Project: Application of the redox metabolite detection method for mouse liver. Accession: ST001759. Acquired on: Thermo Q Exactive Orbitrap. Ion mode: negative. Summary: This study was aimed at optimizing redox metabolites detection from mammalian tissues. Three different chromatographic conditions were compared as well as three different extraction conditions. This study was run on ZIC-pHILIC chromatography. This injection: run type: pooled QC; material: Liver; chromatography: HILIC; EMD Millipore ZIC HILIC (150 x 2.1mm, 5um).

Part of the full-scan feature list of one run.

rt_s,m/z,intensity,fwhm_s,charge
261,112.999,2.2e4,9,-
261,254.698,1.9e4,3,-
263,494.891,1.0e5,3,1
263,137.036,6.7e4,169,-
263,116.934,3.3e4,63,-
263,182.010,2.9e4,14,-
263,154.015,2.2e4,12,-
263,119.050,1.8e4,6,-
264,213.186,8.4e4,184,-
264,93.019,3.2e4,6,-
264,113.097,2.2e4,21,-
264,221.155,1.9e4,8,-
266,96.977,1.1e5,34,-
266,137.024,3.2e4,26,-
266,94.977,3.0e4,9,-
266,116.072,2.9e4,11,-
266,236.096,2.4e4,5,-
266,245.982,2.4e4,5,-
266,139.077,2.2e4,8,-
266,253.145,1.9e4,5,-
267,114.936,6.2e4,91,-
267,257.996,3.6e4,10,-
267,180.034,2.2e4,18,-
269,105.936,5.2e4,210,-
269,194.082,4.2e4,94,-
269,175.025,3.4e4,27,-
269,136.974,2.3e4,27,-
269,821.579,2.0e4,6,-
270,277.009,8.6e4,23,-
270,116.929,7.0e4,26,-
270,194.906,4.9e4,6,-
270,561.992,4.7e4,17,-
270,353.201,4.4e4,9,-
270,196.040,3.6e4,17,-
270,462.919,3.5e4,3,-
270,780.951,3.4e4,18,-
270,95.014,3.4e4,17,-
270,207.012,3.1e4,20,-
270,96.009,2.7e4,21,-
270,499.971,2.4e4,25,-
270,156.943,2.4e4,6,-
270,385.979,2.4e4,18,-
270,629.150,2.0e4,18,-
270,465.305,1.9e4,27,-
272,553.004,2.9e4,29,-
272,185.082,4.1e4,87,-
272,123.009,3.4e4,51,-
272,273.998,3.0e4,17,-
272,108.046,2.8e4,6,-
272,182.989,2.5e4,38,-
272,172.023,2.4e4,9,-
272,149.061,2.1e4,29,-
272,227.129,2.1e4,6,-
272,125.061,1.9e4,12,-
273,364.999,4.3e4,21,-
273,384.975,1.6e5,20,-
273,726.997,1.1e5,18,-
273,230.008,7.4e4,17,-
273,154.087,6.3e4,167,-
273,424.968,6.1e4,20,-
273,217.020,6.1e4,21,-
273,93.019,4.4e4,11,-
273,254.698,3.3e4,5,-
273,460.331,3.2e4,27,-
273,107.050,3.1e4,63,-
273,327.180,3.0e4,78,-
273,802.933,2.5e4,8,-
273,400.949,2.4e4,18,-
273,145.087,2.3e4,15,-
273,116.035,2.1e4,12,-
273,360.889,2.0e4,5,-
273,316.040,1.8e4,5,-
275,258.921,6.5e4,33,-
275,199.018,5.3e4,23,-
275,126.986,5.2e4,26,-
275,170.020,4.8e4,17,-
275,130.051,4.4e4,26,-
275,149.010,3.6e4,42,-
275,257.967,3.6e4,8,-
275,530.018,3.5e4,14,-
275,123.056,2.7e4,18,-
275,562.994,1.9e4,9,-
275,163.077,1.8e4,17,-
275,728.998,1.8e4,6,-
276,311.995,2.1e4,17,-
276,425.989,1.1e5,19,-
276,319.003,7.9e4,12,-
276,163.113,3.5e4,78,-
276,490.939,2.8e4,11,-
276,196.029,2.4e4,21,-
276,72.970,2.3e4,33,-
276,257.995,2.3e4,3,-
276,246.018,2.1e4,15,-
276,214.009,1.9e4,8,-
276,156.943,1.9e4,6,-
276,278.013,1.8e4,6,-
278,298.156,2.4e4,53,-
278,145.051,1.4e5,26,-
278,494.890,6.2e4,5,-
278,309.174,5.6e4,60,-
278,238.128,3.2e4,14,-
278,137.941,2.2e4,14,-
278,97.030,2.0e4,15,-
278,365.992,1.9e4,17,-
278,246.023,1.8e4,5,-
279,221.182,3.3e4,8,-
279,107.934,3.2e4,50,-
279,207.139,3.0e4,103,-
279,416.093,3.0e4,11,-
279,220.936,3.0e4,31,-
279,293.143,2.6e4,3,-
279,83.014,2.3e4,6,-
279,163.040,2.0e4,18,-
279,170.082,2.0e4,12,-
279,206.163,1.9e4,6,-
279,336.899,1.8e4,14,-
281,414.097,7.3e4,20,-
281,162.958,4.0e4,39,-
281,93.019,4.0e4,9,-
281,92.025,3.2e4,57,-
281,179.056,2.5e4,14,-
281,201.113,2.4e4,21,-
283,117.056,4.1e4,39,-
283,159.066,3.0e4,44,-
283,268.236,2.4e4,26,-
283,286.919,2.0e4,12,-
283,225.150,1.8e4,6,-
284,415.100,1.8e4,21,-
284,326.188,1.2e5,113,-
284,96.970,3.2e4,41,-
284,154.943,3.2e4,33,-
284,112.052,3.0e4,21,-
284,337.206,2.7e4,6,-
284,152.035,2.6e4,53,-
284,166.023,2.3e4,21,-
284,257.995,2.2e4,3,-
284,236.979,2.0e4,5,-
284,125.900,2.0e4,18,-
284,236.105,1.9e4,32,-
286,297.153,1.5e5,118,-
286,162.960,4.5e4,27,-
286,194.906,3.3e4,6,-
286,157.051,2.3e4,17,-
286,139.077,2.2e4,6,-
286,80.012,2.1e4,11,-
286,164.955,2.1e4,8,-
286,108.022,1.9e4,8,-
286,262.153,1.9e4,6,-
287,220.147,4.9e4,18,-
287,397.227,2.4e4,8,-
287,199.983,2.3e4,12,-
287,154.015,2.2e4,21,-
287,249.171,2.2e4,9,-
287,425.014,1.9e4,20,-
287,257.970,1.9e4,6,-
287,313.079,1.9e4,11,-
289,115.004,4.0e4,63,-
289,109.041,2.8e4,23,-
289,213.143,2.5e4,17,-
289,297.280,2.0e4,6,-
290,281.018,3.3e4,17,-
290,244.066,2.8e4,15,-
290,583.270,2.6e4,15,-
290,199.098,2.5e4,26,-
290,141.056,2.3e4,17,-
290,149.061,1.8e4,17,-
292,133.066,2.5e4,27,-
292,123.045,2.2e4,20,-
292,411.110,1.8e4,12,-
293,298.047,3.4e4,8,-
293,569.255,3.2e4,18,1
293,205.160,1.2e5,579,-
293,197.032,5.8e4,36,-
293,196.011,5.1e4,57,-
293,147.045,4.9e4,17,-
293,244.986,3.8e4,9,-
293,509.218,3.8e4,21,1
293,555.239,3.5e4,14,-
293,283.256,3.2e4,8,-
293,408.142,3.0e4,15,-
293,252.074,2.7e4,5,-
293,167.038,2.4e4,30,-
293,130.051,2.3e4,8,-
293,395.000,2.2e4,5,-
293,327.045,1.9e4,9,-
295,93.035,1.7e5,385,-
295,279.039,7.8e4,18,-
295,185.155,7.6e4,294,-
295,156.943,3.0e4,9,-
295,211.134,2.9e4,59,-
295,257.967,2.4e4,3,-
295,487.132,2.4e4,15,-
295,125.061,2.3e4,8,-
295,137.941,2.3e4,17,-
295,173.118,2.1e4,8,-
295,105.056,2.1e4,33,-
295,295.228,2.1e4,8,-
295,341.115,2.0e4,11,-
295,381.375,1.8e4,11,-
295,112.999,1.8e4,8,-
296,371.009,2.8e4,23,-
296,93.019,3.5e4,17,-
296,183.103,3.2e4,57,-
296,251.165,2.2e4,5,-
296,123.056,2.1e4,17,-
296,77.970,2.1e4,6,-
296,97.030,2.0e4,14,-
296,145.087,1.9e4,17,-
296,141.019,1.9e4,11,-
296,240.059,1.8e4,11,-
298,305.037,9.4e4,18,1
298,174.099,7.0e4,21,-
298,162.960,5.9e4,18,-
298,99.045,4.2e4,149,-
298,125.024,2.4e4,18,-
298,277.217,2.1e4,6,-
299,137.967,5.2e4,204,-
299,321.011,2.3e4,14,-
299,537.248,2.2e4,18,-
299,187.061,2.1e4,27,-
299,188.093,1.8e4,6,-
301,180.034,2.9e4,44,-
301,281.036,2.8e4,15,-
301,130.931,2.7e4,30,-
301,180.989,2.6e4,9,-
301,242.176,2.0e4,8,-
301,206.163,2.0e4,14,-
301,162.093,1.8e4,6,-
302,89.021,8.7e4,6,-
302,444.090,2.4e4,9,-
302,156.943,2.2e4,6,-
302,190.036,2.0e4,11,-
304,89.021,1.0e5,11,-
304,162.960,6.6e4,9,-
304,244.906,6.6e4,44,-
304,254.698,4.7e4,8,3
304,213.143,2.5e4,62,-
304,142.051,1.9e4,12,-
304,185.009,1.8e4,12,-
305,394.993,9.0e4,4,-
305,394.987,7.4e4,5,-
305,583.015,4.1e4,3,-
305,175.025,3.5e4,42,-
305,321.985,3.3e4,6,-
305,136.974,2.9e4,14,-
305,153.092,2.7e4,17,-
305,267.144,2.5e4,14,-
305,125.097,2.3e4,32,-
305,398.967,2.2e4,3,-
305,97.030,1.8e4,8,-
305,193.008,1.8e4,6,-
307,160.062,6.2e4,41,-
307,207.012,3.2e4,41,-
307,179.056,2.1e4,18,-
307,431.588,1.9e4,6,-
308,109.041,3.0e4,9,-
308,199.098,2.8e4,14,-
308,140.035,1.9e4,17,-
310,171.066,5.3e4,288,-
310,297.244,3.6e4,24,-
310,89.002,3.3e4,9,-
310,89.047,3.3e4,20,-
310,124.004,2.9e4,20,-
310,89.033,2.8e4,15,-
310,199.134,2.7e4,42,-
310,199.038,2.3e4,17,-
310,341.196,2.2e4,6,-
310,86.025,2.0e4,12,-
310,233.191,2.0e4,5,-
310,302.970,1.9e4,7,-
311,307.989,1.6e5,4,1
311,89.021,1.4e5,15,-
311,128.035,1.2e5,87,-
311,275.013,1.1e5,4,-
311,583.016,9.2e4,3,-
311,308.981,7.6e4,5,-
311,531.943,6.0e4,3,-
311,103.999,5.0e4,283,-
311,141.092,4.9e4,286,-
311,276.987,4.1e4,5,-
311,494.891,4.1e4,3,-
311,321.985,3.1e4,5,-
311,298.990,2.8e4,6,-
311,111.045,2.7e4,77,-
311,167.038,2.6e4,29,-
311,249.171,2.5e4,8,-
311,89.032,2.4e4,21,-
311,157.051,2.4e4,11,-
311,307.264,2.3e4,8,-
311,77.970,2.0e4,9,-
311,428.933,2.0e4,3,-
311,105.056,1.9e4,15,-
311,224.028,1.8e4,14,-
312,472.914,2.5e4,8,-
312,398.956,2.1e4,6,-
313,200.020,1.7e5,23,-
313,96.977,1.2e5,62,-
313,156.030,6.3e4,23,-
313,115.021,4.4e4,14,-
313,189.058,3.1e4,9,-
313,89.002,3.0e4,12,-
313,136.035,2.9e4,15,-
313,114.020,2.7e4,32,-
313,105.989,2.6e4,30,-
313,170.082,2.5e4,11,-
313,125.900,2.4e4,21,-
313,260.929,2.3e4,21,-
313,288.986,2.3e4,12,-
313,232.974,2.1e4,6,-
313,221.155,1.9e4,6,-
313,193.008,1.9e4,8,-
313,164.955,1.9e4,17,-
313,262.977,1.8e4,9,-
314,252.073,2.8e4,3,-
314,92.025,2.7e4,11,-
314,112.040,2.6e4,32,-
314,222.915,2.6e4,11,-
314,141.019,2.5e4,11,-
314,167.005,2.3e4,15,-
314,119.050,1.8e4,9,-
316,91.040,1.5e5,21,-
316,157.013,1.2e5,17,-
316,220.009,4.4e4,14,-
316,310.878,3.9e4,20,-
316,127.040,3.5e4,20,-
316,131.071,2.9e4,154,-
316,270.975,2.2e4,20,-
316,191.108,1.9e4,6,-
317,197.006,4.9e4,18,-
317,220.936,3.9e4,9,-
317,280.903,2.9e4,24,-
317,133.066,2.3e4,12,-
317,302.970,2.2e4,8,-
317,139.077,2.0e4,6,-
319,89.022,1.6e5,9,-
319,89.029,5.5e4,18,-
319,165.997,4.6e4,39,-
319,294.904,3.6e4,30,-
319,235.954,3.0e4,12,-
319,153.092,2.9e4,11,-
319,149.061,2.4e4,6,-
319,97.029,2.4e4,11,-
319,236.998,2.3e4,6,-
319,166.023,2.3e4,29,-
319,350.871,2.2e4,5,-
319,197.958,2.2e4,12,-
319,583.014,2.1e4,5,-
319,199.983,2.1e4,14,-
319,235.134,2.0e4,21,-
319,223.077,1.8e4,6,-
319,251.165,1.8e4,9,-
320,162.960,7.2e4,17,-
320,156.943,3.2e4,18,-
320,138.942,3.0e4,63,-
320,141.056,2.2e4,39,-
320,72.970,1.9e4,21,-
322,237.125,1.7e5,169,-
322,321.001,4.0e4,23,-
322,93.019,3.5e4,15,-
322,312.914,2.3e4,17,-
322,142.051,1.9e4,18,-
322,305.249,1.9e4,8,-
323,147.030,1.7e5,29,-
323,194.046,3.9e4,21,-
323,80.012,2.3e4,6,-
323,297.918,2.0e4,11,-
323,201.077,1.8e4,6,-
325,294.180,4.1e4,29,-
325,145.014,2.4e4,9,-
325,372.066,2.2e4,4,-
325,77.970,2.1e4,9,-
325,170.083,1.9e4,8,-
325,221.155,1.9e4,7,-
326,366.987,7.2e4,21,-
326,178.992,6.3e4,8,-
326,260.993,6.2e4,5,-
326,148.994,3.0e4,8,-
326,155.993,2.8e4,9,-
326,191.108,2.3e4,23,-
326,193.008,2.1e4,6,-
326,181.992,1.9e4,11,-
326,538.885,1.8e4,5,-
327,275.996,2.9e4,23,-
328,396.970,1.2e5,6,-
328,230.010,8.4e4,21,-
328,116.960,8.1e4,208,-
328,394.992,5.5e4,6,-
328,386.973,4.3e4,17,-
328,320.896,4.2e4,68,-
328,169.098,3.9e4,83,-
328,159.103,2.6e4,38,-
328,157.051,2.5e4,17,-
328,194.940,2.5e4,24,-
328,336.870,2.0e4,5,-
328,307.264,1.9e4,3,-
329,152.002,3.1e4,24,-
329,334.897,2.7e4,27,-
329,125.061,2.6e4,29,-
329,166.958,2.4e4,24,-
329,97.030,2.1e4,15,-
